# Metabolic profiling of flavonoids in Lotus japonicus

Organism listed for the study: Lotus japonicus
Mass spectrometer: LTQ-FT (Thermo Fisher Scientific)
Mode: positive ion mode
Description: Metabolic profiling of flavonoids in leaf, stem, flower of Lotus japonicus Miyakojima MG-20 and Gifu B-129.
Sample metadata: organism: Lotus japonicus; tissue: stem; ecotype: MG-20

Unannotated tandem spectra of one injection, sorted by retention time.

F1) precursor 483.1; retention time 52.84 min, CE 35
460.7;2.8
459.5;18.8
458.6;7.2
457.9;1.8
457.1;1.2
443.1;16.6
442.0;100.0
441.1;41.1
440.2;9.8

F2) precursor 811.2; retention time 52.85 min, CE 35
801.7;12.4
794.1;5.9
793.1;13.6
788.6;18.6
787.9;17.1
737.1;100.0
736.4;94.3
727.7;6.6
722.6;15.6
681.5;7.4
680.5;39.6
679.8;38.9
666.1;16.1
437.9;9.8

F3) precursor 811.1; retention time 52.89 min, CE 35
802.1;3.4
793.6;7.5
788.9;3.1
788.1;14.2
737.5;22.2
736.6;100.0
727.7;2.9
723.6;3.2
722.6;11.5
681.1;8.6
680.1;41.3
667.1;3.1
666.1;10.4
438.0;5.1

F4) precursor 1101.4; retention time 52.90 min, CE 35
1083.7;17.0
1043.2;22.3
893.7;9.3
892.5;10.2
713.7;8.1
666.3;13.4
665.4;100.0
648.4;8.1
647.3;27.7
618.3;11.6
607.2;12.1
487.4;8.0
486.3;8.3
485.4;20.3

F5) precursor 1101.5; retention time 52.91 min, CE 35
1084.6;8.3
1083.5;22.4
1043.4;32.5
892.4;12.3
891.5;6.0
859.4;4.1
834.3;4.0
666.4;11.1
665.3;100.0
647.3;21.2
607.3;9.3
486.3;8.2
485.3;12.8
339.3;4.8

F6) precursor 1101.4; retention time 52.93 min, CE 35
1084.6;9.6
1083.5;22.6
1044.4;8.4
1043.4;33.0
892.4;9.9
891.6;8.2
666.3;24.4
665.3;100.0
648.4;5.1
647.3;23.5
607.3;10.1
486.3;13.6
485.2;10.0
339.2;4.6

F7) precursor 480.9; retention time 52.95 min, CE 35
457.6;14.8
456.9;6.3
455.7;11.3
454.9;2.7
441.0;2.3
440.1;98.0
439.4;25.0
438.3;100.0

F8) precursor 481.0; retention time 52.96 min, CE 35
458.6;2.1
457.5;16.0
456.5;2.5
441.0;14.1
440.0;100.0
439.0;11.5
438.1;1.7

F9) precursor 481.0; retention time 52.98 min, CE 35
458.7;1.6
457.5;15.5
456.6;2.8
455.6;5.4
454.8;1.3
441.1;14.7
440.0;100.0
439.2;16.3
438.1;35.2

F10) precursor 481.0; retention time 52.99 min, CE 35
458.7;2.0
457.6;13.0
456.7;4.9
455.5;2.2
441.0;15.7
440.0;100.0
439.1;11.6
438.0;12.2

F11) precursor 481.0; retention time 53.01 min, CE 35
458.7;1.5
457.6;11.2
457.0;5.8
456.2;1.9
441.1;20.0
440.0;100.0
439.1;17.4
437.9;3.3

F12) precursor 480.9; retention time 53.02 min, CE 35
458.7;1.4
457.5;15.0
456.7;3.9
455.7;7.6
455.0;2.7
441.0;15.5
440.0;100.0
439.1;11.1
438.1;55.2
